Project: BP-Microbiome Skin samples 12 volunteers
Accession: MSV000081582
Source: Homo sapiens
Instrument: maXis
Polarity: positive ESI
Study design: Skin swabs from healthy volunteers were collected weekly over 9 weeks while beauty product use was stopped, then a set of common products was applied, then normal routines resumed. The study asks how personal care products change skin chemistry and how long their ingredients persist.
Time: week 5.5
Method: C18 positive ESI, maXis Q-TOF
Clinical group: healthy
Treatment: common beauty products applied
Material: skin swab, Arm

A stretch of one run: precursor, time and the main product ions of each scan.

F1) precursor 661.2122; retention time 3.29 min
          mass  abundance [%]
       650.334             53
       467.162             52
       353.102             51
       352.186             50
       343.101             55
       340.235             58
       319.121            100
       308.096             49
       273.106             50
       267.124             58
       241.078             57
       207.106             66
       181.049             59
       163.109             47

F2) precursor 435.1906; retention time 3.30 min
          mass  abundance [%]
       435.192            100
       390.229              7
       361.166              6
       352.734              7
       255.212              8
       237.150              7
       207.026              7
       199.100              7
       140.057              7
       139.052             42
       133.065              9
       121.071              8
       107.050             28
       101.079              7

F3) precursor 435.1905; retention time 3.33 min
          mass  abundance [%]
       435.189            100
       401.266              9
       337.363              8
       302.888              9
       254.149              9
       237.030             11
       167.073             16
       157.107             13
       139.052             20
       133.067             16
       121.040             11
       119.022              9
       108.048              9
       107.049             31

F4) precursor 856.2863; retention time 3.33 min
          mass  abundance [%]
       856.286             25
       660.119             21
       629.460             28
       343.120             17
       343.096             27
       325.092             22
       313.087             26
       271.092             17
       233.062             19
       186.088             20
       181.050            100
       163.073             18
       155.068             17
       151.041             35

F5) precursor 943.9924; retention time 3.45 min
          mass  abundance [%]
       943.986            100
       755.047             23
       749.045             27
       720.076             26
       566.121             23
       524.283             24
       451.509             27
       423.233             28
       405.154             22
       323.144             23
       285.117             25
       268.099             24
       267.159             22
       226.109             27

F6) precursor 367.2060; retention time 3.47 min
          mass  abundance [%]
       367.201            100
       365.132             36
       351.222             33
       349.215             34
       304.096             33
       280.105             64
       275.159             33
       251.128             58
       249.157             37
       221.107             37
       195.095             33
       173.134             39
       171.069             33
       169.119             33

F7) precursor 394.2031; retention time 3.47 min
          mass  abundance [%]
       381.113             19
       360.181             17
       359.168             26
       231.122            100
       215.083             18
       214.116             17
       213.113             33
       203.091             42
       185.078             18
       175.099             19
       129.051             19
       119.087             18
       107.879             16
       100.931             17

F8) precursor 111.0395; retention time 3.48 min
          mass  abundance [%]
        99.530            100

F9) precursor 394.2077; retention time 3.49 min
          mass  abundance [%]
       359.174             45
       337.125             42
       315.966             40
       233.125             42
       231.123            100
       221.154             40
       214.122             41
       213.110             99
       205.116             37
       203.090             80
       200.893             41
       185.075             48
       158.093             38
       152.148             37

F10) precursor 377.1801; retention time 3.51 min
          mass  abundance [%]
       364.111             57
       359.172             72
       357.157             53
       345.148             53
       231.124             78
       215.100             56
       213.109            100
       193.139             64
       189.067             51
       163.109             52
       129.057             64
       127.110             52
       111.047             57
       101.057             54

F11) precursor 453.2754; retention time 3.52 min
          mass  abundance [%]
       451.269            100
       451.232             77
       437.253             58
       433.259             67
       423.136             71
       395.086             57
       252.096             60
       250.061             57
       237.958             74
       207.077             60
       186.069             70
       166.054             70
       139.111             59
       139.073             69

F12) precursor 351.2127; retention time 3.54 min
          mass  abundance [%]
       351.213            100
       336.217             18
       333.181             19
       324.718             17
       305.183             19
       289.140             17
       269.152             18
       251.037             17
       217.146             21
       207.996             21
       195.117             20
       186.148             19
       183.096             20
       166.098             21

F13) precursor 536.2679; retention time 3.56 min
          mass  abundance [%]
       536.266             49
       520.349             39
       519.240             57
       516.606             51
       511.490             41
       354.147             47
       274.197             45
       246.126             43
       238.071             45
       237.071            100
       207.103             48
       199.147             41
       194.052             39
       115.958             45

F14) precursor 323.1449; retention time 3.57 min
          mass  abundance [%]
       323.146            100
       307.218             16
       281.951             18
       269.106             18
       267.195             15
       263.103             13
       239.165             12
       229.082             14
       228.126             19
       227.061             16
       191.117             18
       176.972             12
       129.067             13
       113.062             14

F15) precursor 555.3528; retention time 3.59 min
          mass  abundance [%]
       555.346             51
       553.339             73
       549.315             82
       547.341             53
       546.842             72
       531.473             49
       483.313             52
       297.100             53
       233.122             47
       208.128             48
       201.091             55
       140.069             49
       133.088            100
       103.037             49

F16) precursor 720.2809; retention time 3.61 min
          mass  abundance [%]
       643.301             38
       475.258             42
       428.098             40
       387.149             41
       345.876             55
       343.101             80
       331.155             59
       326.199             43
       276.097             39
       271.105             38
       233.084             46
       189.089             66
       182.094             41
       181.048            100

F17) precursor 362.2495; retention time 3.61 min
          mass  abundance [%]
       341.233             61
       331.117             63
       309.207             94
       304.190             55
       285.077             56
       213.160             55
       213.111             57
       212.116             55
       211.133             55
       186.088             58
       167.068             59
       163.080            100
       124.117             56
       115.073             56

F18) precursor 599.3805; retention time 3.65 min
          mass  abundance [%]
       599.372            100
       596.353             50
       591.356             50
       590.870             71
       589.313             44
       523.151             42
       371.170             44
       243.153             49
       207.109             41
       167.111             44
       164.116             56
       133.085             69
       123.046             52
       115.041             42

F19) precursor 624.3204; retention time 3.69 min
          mass  abundance [%]
       624.321            100
       622.034             77
       613.378             69
       605.395             68
       582.116             49
       474.958             50
       407.454             50
       335.175             70
       313.201             56
       237.073             89
       210.115             51
       194.050             47
       177.117             53
        89.059             83

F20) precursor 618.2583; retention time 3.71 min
          mass  abundance [%]
       618.258            100
       616.234             49
       609.987             36
       590.854             36
       535.255             35
       493.188             49
       403.184             43
       401.127             46
       378.077             39
       368.078             35
       285.181             40
       203.074             36
       186.971             34
       181.087             47

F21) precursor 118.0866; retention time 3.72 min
          mass  abundance [%]
       118.086            100
       107.588             24

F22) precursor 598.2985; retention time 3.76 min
          mass  abundance [%]
       598.294             57
       596.307             20
       595.358             21
       595.293             26
       541.242             20
       379.210             20
       307.190             20
       302.145             20
       269.145             20
       238.130             21
       189.119             24
       184.073            100
       137.058             22
       123.046             20

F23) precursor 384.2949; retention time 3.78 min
          mass  abundance [%]
       368.263             36
       367.267            100
       351.216             42
       349.207             38
       347.201             38
       339.125             35
       338.232             40
       239.143             47
       227.175             36
       193.087             39
       173.145             42
       150.035             34
       127.078             39
       117.095             40

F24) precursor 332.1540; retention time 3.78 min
          mass  abundance [%]
       303.123             21
       299.160             21
       298.084             21
       297.148             53
       287.132             22
       277.132             26
       253.117             21
       165.054             26
       161.079             20
       157.087             23
       149.059            100
       134.065             20
       107.050             35
        77.040             32

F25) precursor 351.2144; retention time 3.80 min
          mass  abundance [%]
       351.212            100
       344.668             20
       333.137             26
       301.099             20
       293.169             38
       277.161             31
       271.167             30
       267.120             26
       261.018             43
       241.158             25
       228.075             23
       167.127             23
       151.111             20
       143.071             23

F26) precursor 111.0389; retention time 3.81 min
          mass  abundance [%]
       108.545             75
       108.518             59
       108.019             42
       105.152             15
        99.603             16
        99.530             55
        98.512            100
        97.033             34
        96.491             43
        90.525             50
        74.977             49

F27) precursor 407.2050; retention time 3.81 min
          mass  abundance [%]
       407.206             73
       405.201             37
       396.237             33
       373.183             62
       364.365             29
       333.166             28
       245.137             92
       228.132             56
       227.128            100
       209.125             28
       197.158             32
       177.117             28
       140.067             31
        95.086             31

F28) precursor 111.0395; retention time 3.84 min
          mass  abundance [%]
        99.014             55
        97.031             52
        96.006             40
        90.946             30
        88.022            100
        77.998             30

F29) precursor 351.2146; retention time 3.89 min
          mass  abundance [%]
       351.212            100
       349.158             14
       348.970             17
       336.097             16
       333.108             17
       265.132             17
       235.169             13
       195.031             15
       187.145             17
       150.096             12
       149.094             14
       137.060             13
       110.100             17
        95.089             12

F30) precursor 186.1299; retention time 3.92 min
          mass  abundance [%]
       186.126             50
       181.126             49
       163.142             32
       163.114            100
       162.014             55
       155.896              5
       141.090             39
       127.042             45
       125.098             73
       123.112             39
       105.073             68
        98.060             62

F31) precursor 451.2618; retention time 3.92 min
          mass  abundance [%]
       449.255            100
       433.248             52
       415.169             51
       407.177             55
       275.173             48
       265.145             48
       251.128             51
       240.097             57
       204.070             55
       164.100             62
       158.045             53
       154.104             55
       151.040             51
       140.074             49

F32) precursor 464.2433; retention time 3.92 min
          mass  abundance [%]
       418.100             59
       411.198            100
       409.177             66
       365.201             53
       287.182             72
       267.133             53
       245.135             65
       211.136             62
       193.073             56
       167.101             55
       157.100             55
       139.057             58
       135.056             53
       108.088             56

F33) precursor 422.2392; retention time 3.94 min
          mass  abundance [%]
       406.223             26
       388.204             26
       387.273             24
       387.204             89
       378.275             32
       261.171             24
       249.138             23
       235.148             22
       231.121            100
       213.114             35
       177.107             22
       177.054             23
       133.085             25
        93.078             23

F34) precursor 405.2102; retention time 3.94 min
          mass  abundance [%]
       388.193             66
       387.206             96
       322.244             46
       317.179             48
       231.156             48
       217.102            100
       215.129             49
       211.165             55
       195.092             50
       189.146             62
       157.094             59
       150.071             73
       145.099             53
       141.116             53

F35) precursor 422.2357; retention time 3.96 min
          mass  abundance [%]
       405.229             44
       403.242             44
       388.146             48
       387.204             55
       369.192             60
       245.136             56
       242.905             52
       217.111            100
       213.113             75
       189.112             41
       187.120             48
       183.098             56
       149.135             44
       125.096             41

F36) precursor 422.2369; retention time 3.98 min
          mass  abundance [%]
       389.306             37
       388.208             37
       387.201             47
       244.133             34
       231.123             44
       227.124             56
       217.138             43
       217.105             83
       213.112            100
       208.797             34
       185.127             33
       152.085             33
       110.039             42
        97.099             36

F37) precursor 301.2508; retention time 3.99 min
          mass  abundance [%]
       301.248            100
       299.097             59
       283.227             49
       283.187             48
       267.195             50
       266.230             49
       227.067             45
       222.077             48
       188.076             40
       181.019             40
       145.049             48
       142.078             61
        97.102             44
        89.056             44

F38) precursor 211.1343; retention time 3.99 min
          mass  abundance [%]
       195.150             58
       195.118            100
       195.092             83
       194.948             61
       175.147             78
       175.038             56
       150.069             58
       149.057             83
       135.115             63
       131.976             75
       107.069             69
       105.028             56
        98.987             64
        83.085             64

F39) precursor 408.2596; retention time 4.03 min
          mass  abundance [%]
       391.240             47
       387.066             26
       374.215             28
       373.220            100
       365.060             36
       355.219             28
       231.125             31
       221.110             27
       217.142             26
       213.113             35
       157.088             26
       152.112             25
       125.094             26
       119.917             28

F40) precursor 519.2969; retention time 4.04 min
          mass  abundance [%]
       519.297             96
       503.126             56
       498.504             57
       406.219             61
       401.764             57
       352.264             59
       315.694             64
       249.116             58
       231.166             61
       194.052             54
       193.045             59
       133.086            100
       118.059             56
        85.061             63

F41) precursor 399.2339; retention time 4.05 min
          mass  abundance [%]
       399.228            100
       357.157             22
       356.072             17
       334.201             18
       322.126             19
       315.199             19
       298.270             18
       295.225             21
       277.132             19
       217.146             18
       209.119             19
       195.103             21
       167.102             19
       150.059             19

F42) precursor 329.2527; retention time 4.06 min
          mass  abundance [%]
       329.257            100
       327.184             43
       271.203             43
       269.168             58
       214.125             48
       209.117             58
       193.083             48
       171.032             73
       151.111             64
       149.058             40
       125.056             38
       121.036             56
        97.070             42
        95.087             39

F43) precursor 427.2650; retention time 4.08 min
          mass  abundance [%]
       427.267            100
       425.720             26
       425.247             41
       377.238             30
       351.142             28
       341.233             29
       293.176             37
       291.097             28
       279.194             29
       271.138             25
       255.116             33
       240.097             31
       151.108             32
       146.092             28

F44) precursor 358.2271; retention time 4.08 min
          mass  abundance [%]
       327.119             50
       325.205             47
       321.050             50
       305.176             64
       300.078             48
       288.913             66
       243.118             45
       237.256             47
       229.160             44
       221.104             47
       212.137             46
       168.092             53
       163.077            100
       151.110             50

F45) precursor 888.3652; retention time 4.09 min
          mass  abundance [%]
       871.278             68
       868.824             86
       800.949             74
       363.250             75
       349.211             87
       343.197             69
       332.132             86
       329.107             75
       279.190             64
       275.093             77
       233.083             65
       179.091             69
       177.088             82
       169.086            100

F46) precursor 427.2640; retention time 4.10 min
          mass  abundance [%]
       427.265            100
       395.283             35
       378.262             35
       373.187             36
       298.215             39
       269.168             36
       269.135             39
       190.922             70
       183.104             36
       171.134             55
       139.111             53
       109.101             41
        83.051             58
        80.056             47

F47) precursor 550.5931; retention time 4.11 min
          mass  abundance [%]
       545.839             41
       531.491             36
       526.996             36
       518.247             43
       352.085             38
       314.064             41
       221.137             54
       219.122             40
       199.122             48
       177.108            100
       137.130             36
       133.085             49
       111.074             49
       111.044             37

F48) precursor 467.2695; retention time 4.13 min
          mass  abundance [%]
       467.273            100
       465.245             38
       431.248             28
       368.154             27
       339.161             28
       326.864             36
       322.133             28
       264.117             31
       252.131             26
       214.130             27
       193.161             26
       169.127             27
       156.077             26
       133.086             36

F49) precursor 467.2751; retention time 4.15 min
          mass  abundance [%]
       465.263             56
       449.271            100
       431.271             41
       391.251             46
       368.109             44
       323.941             48
       291.127             40
       190.099             43
       181.086             44
       174.103             40
       142.090             46
       130.083             54
       121.039             46
       107.049             38

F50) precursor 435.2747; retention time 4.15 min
          mass  abundance [%]
       402.218             95
       401.223            100
       265.158             57
       245.144             58
       232.131             55
       231.123             73
       227.126             58
       211.121             49
       193.126             46
       189.110             43
       175.091             67
       157.085             49
       145.123             57
        86.958             47

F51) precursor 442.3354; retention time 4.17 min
          mass  abundance [%]
       442.335            100
       427.323             54
       426.320             65
       425.316             96
       363.251             45
       363.213             42
       350.263             43
       281.137             42
       233.219             46
       175.133             74
       173.113             44
       171.095             48
       118.097             45
       117.091             55

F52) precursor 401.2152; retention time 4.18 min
          mass  abundance [%]
       385.180             89
       320.160             73
       319.893             95
       289.221             73
       263.094             70
       227.128             74
       195.112            100
       169.127             66
       153.091             70
       141.076             90
       140.116             79
       125.116             82
       125.058             88
       118.084             88

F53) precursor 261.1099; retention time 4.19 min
          mass  abundance [%]
       261.106            100
       254.070             41
       227.163             20
       225.151             26
       219.973             26
       209.159             42
       198.122             16
       181.105             37
       169.135             54

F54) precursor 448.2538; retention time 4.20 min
          mass  abundance [%]
       433.292             39
       413.218            100
       411.267             37
       311.217             43
       248.169             40
       245.133             54
       227.126             63
       209.113             45
       190.112             40
       189.113             38
       183.104             43
       134.086             37
       123.085             37
       114.092             39

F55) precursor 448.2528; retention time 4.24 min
          mass  abundance [%]
       435.816             21
       414.235             20
       413.213             51
       412.280             20
       311.259             24
       280.174             20
       249.125             20
       227.125            100
       205.119             24
       191.114             20
       171.097             32
       169.016             20
       145.109             21
       123.078             20

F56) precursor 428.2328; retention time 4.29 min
          mass  abundance [%]
       428.233            100
       349.245             35
       348.702             44
       326.232             35
       286.149             51
       239.158             34
       182.096             36
       178.127             43
       129.053             38
       124.049             39
       120.091             39
       109.101             41
       102.089             37
        97.104             43

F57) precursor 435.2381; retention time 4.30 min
          mass  abundance [%]
       435.238            100
       419.227             67
       418.324             37
       416.238             38
       376.255             38
       341.251             45
       308.159             42
       295.089             40
       274.168             41
       231.166             40
       191.067             47
       183.104             86
       168.105             41
       167.068             47

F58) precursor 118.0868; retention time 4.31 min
          mass  abundance [%]
       118.086            100
       107.941             25

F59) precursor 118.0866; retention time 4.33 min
          mass  abundance [%]
       118.088            100
       100.096              7
        99.003             14

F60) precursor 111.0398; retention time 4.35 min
          mass  abundance [%]
        99.114             16
        99.011             39
        97.030            100
        96.006             39
        91.027             39
        88.022             49

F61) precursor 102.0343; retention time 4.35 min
          mass  abundance [%]
       102.033             30
        97.028             96
        88.022            100

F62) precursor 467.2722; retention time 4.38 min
          mass  abundance [%]
       467.270            100
       465.229             52
       449.257             46
       441.236             32
       311.175             32
       281.194             32
       259.168             32
       245.188             34
       244.159             31
       209.151             32
       177.112             39
       140.062             31
       139.045             48
        95.114             39

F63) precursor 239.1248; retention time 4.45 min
          mass  abundance [%]
       239.126            100
       216.996             15
       205.196             27
       193.081             31
       175.086             52
       149.011             24
       131.082             33
       129.092             47
        97.074             26
        89.060             29

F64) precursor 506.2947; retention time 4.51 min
          mass  abundance [%]
       473.292             50
       453.243             94
       283.155             83
       245.135             64
       242.215             58
       228.105             68
       227.128             73
       215.987             63
       199.128             55
       198.105             56
       175.115             56
       147.125             52
       125.098            100
       109.101             63

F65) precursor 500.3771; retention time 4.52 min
          mass  abundance [%]
       483.352            100
       481.274             35
       465.296             35
       446.257             35
       345.137             37
       291.219             49
       233.176             72
       193.156             36
       172.134             40
       131.069             34
       117.093             50
       106.055             35
        93.943             40
        89.064             43

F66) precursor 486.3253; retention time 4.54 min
          mass  abundance [%]
       469.297             91
       451.289             61
       433.283             51
       377.254             51
       338.199             37
       304.215             55
       303.216            100
       277.155             41
       230.187             36
       169.125             49
       167.093             47
       167.068             36
       155.144             80
       131.069             35

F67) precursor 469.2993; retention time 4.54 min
          mass  abundance [%]
       433.278             54
       417.280             55
       383.165             40
       359.243             51
       335.153             41
       303.220            100
       265.191             45
       230.061             45
       229.182             52
       211.096             43
       179.112             41
       131.075             53
       129.058             44
       121.041             42

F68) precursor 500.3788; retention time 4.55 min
          mass  abundance [%]
       483.353             70
       425.310             52
       245.157             52
       239.125             48
       209.127             51
       176.150             67
       175.128             48
       169.124             62
       159.114             53
       152.122             60
       151.074             52
       140.072            100
       117.089             55
       101.067             53

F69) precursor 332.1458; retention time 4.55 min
          mass  abundance [%]
       295.215             48
       294.202             53
       284.105             43
       264.068             64
       215.121             56
       205.088             42
       199.097             47
       178.910             49
       171.087             42
       153.092             42
       150.064             60
       149.057            100
       123.116             49
        95.089             44

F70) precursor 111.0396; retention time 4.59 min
          mass  abundance [%]
       108.516             49
       100.034             47
        99.532             60
        98.514            100
        96.007             39
        78.848              6

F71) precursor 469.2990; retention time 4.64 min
          mass  abundance [%]
       462.272             33
       451.291             36
       451.180             30
       359.244             42
       353.168             31
       303.216             30
       277.092             37
       244.205             34
       229.220             34
       229.180            100
       207.100             30
       155.145             33
       141.097             33
       140.050             36

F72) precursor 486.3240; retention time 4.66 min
          mass  abundance [%]
       470.304             80
       469.299             84
       453.317             48
       452.286             97
       451.286            100
       425.252             66
       285.185             51
       229.179             77
       177.109             47
       159.104             63
       155.145             45
       137.069             53
       119.074             52
       101.061             96

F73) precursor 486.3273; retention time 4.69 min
          mass  abundance [%]
       470.247             31
       469.294            100
       451.290             33
       373.141             32
       360.290             34
       336.173             38
       265.145             32
       231.916             32
       229.185             67
       207.065             31
       146.092             34
       140.068             47
       132.077             31
       123.079             33

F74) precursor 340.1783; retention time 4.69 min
          mass  abundance [%]
       340.179            100
       338.104             41
       318.174             31
       307.225             26
       307.193             30
       305.051             38
       303.986             29
       300.116             35
       258.100             30
       215.071             38
       185.102             42
       167.073             25
       161.134             36
       101.057             40

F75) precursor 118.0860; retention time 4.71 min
          mass  abundance [%]
       118.086            100
       118.033             35

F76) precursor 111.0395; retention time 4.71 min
          mass  abundance [%]
       102.141             27
       100.011             67
        99.128             30
        99.016            100
        97.030             70
        91.023             77
        88.025             91
        79.018             75
        77.999             76

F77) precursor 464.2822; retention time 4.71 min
          mass  abundance [%]
       430.252             30
       429.248             91
       342.109             28
       341.103             35
       274.016             23
       241.142             50
       228.141             31
       227.127             42
       217.143             23
       193.087             24
       171.104             31
       154.094             22
       149.062            100
        89.062             22

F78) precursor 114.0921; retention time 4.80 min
          mass  abundance [%]
       114.092            100
        96.078             40

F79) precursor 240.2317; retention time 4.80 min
          mass  abundance [%]
       240.230            100
       222.261              8
       207.088             21
       202.873             31
       195.123             31
       167.106             32
       159.069             43
       141.177             23
       141.161             31

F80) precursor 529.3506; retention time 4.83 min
          mass  abundance [%]
       529.346            100
       511.351             23
       483.274             27
       459.311             33
       451.235             26
       361.192             24
       311.140             28
       287.226             26
       277.178             23
       223.133             29
       167.109             24
       137.060             23
       105.069             23
        99.047             24

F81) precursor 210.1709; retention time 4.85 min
          mass  abundance [%]
       195.117             22
       192.943             33
       155.113             41
       149.061             57
       138.133             49
       121.062             40
       117.091             41
       100.100            100
        96.084             51

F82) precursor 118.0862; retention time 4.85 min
          mass  abundance [%]
       118.108             22
       118.088            100

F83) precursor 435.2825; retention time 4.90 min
          mass  abundance [%]
       435.284            100
       417.276             17
       397.270             16
       392.762             15
       245.141             15
       239.069             14
       217.146             15
       203.128             15
       197.133             16
       145.099             16
       139.051             18
       125.096             14
       121.041             15
        84.083             18

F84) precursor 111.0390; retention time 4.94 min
          mass  abundance [%]
       106.033             87
        96.012             55
        90.010             85
        87.004            100

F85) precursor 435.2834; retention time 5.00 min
          mass  abundance [%]
       435.284            100
       419.777             55
       403.113             41
       402.745             48
       400.354             42
       399.249             47
       373.275             46
       352.182             53
       297.076             46
       254.199             45
       195.120             40
       187.030             46
       139.051             48
        85.066             44

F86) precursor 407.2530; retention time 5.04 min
          mass  abundance [%]
       407.253            100
       390.252             17
       389.248             29
       372.213             15
       371.293             16
       371.170             15
       370.026             15
       365.847             16
       308.687             15
       261.118             17
       140.055             15
       122.044             15
       121.041             32
       111.047             16

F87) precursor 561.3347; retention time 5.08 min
          mass  abundance [%]
       561.337            100
       558.320             43
       527.324             41
       511.180             38
       409.282             39
       375.129             40
       373.224             37
       369.226             97
       277.171             36
       245.132             42
       228.907             36
       217.213             36
       189.130             42
       189.111             34

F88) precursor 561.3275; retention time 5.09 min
          mass  abundance [%]
       543.320             86
       508.738             37
       401.716             33
       375.222             41
       374.290             32
       373.214             76
       355.217            100
       323.197             37
       319.194             33
       267.195             38
       227.127             47
       189.110             45
       171.102             32
       157.088             61

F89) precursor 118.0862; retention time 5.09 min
          mass  abundance [%]
       118.088            100

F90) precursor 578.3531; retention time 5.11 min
          mass  abundance [%]
       578.344             42
       561.326             70
       544.317             65
       543.318             69
       526.303             52
       525.297             57
       419.223             41
       415.239            100
       401.204             45
       373.227             83
       263.135             46
       205.088             54
       189.111             51
       111.078             40

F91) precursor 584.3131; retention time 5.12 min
          mass  abundance [%]
       582.389             66
       565.320            100
       533.330             79
       526.058             66
       495.273             64
       468.770             79
       425.949             84
       417.237             71
       389.193             67
       366.257             68
       338.100             83
       337.099             76
       156.977             80
       111.042             62
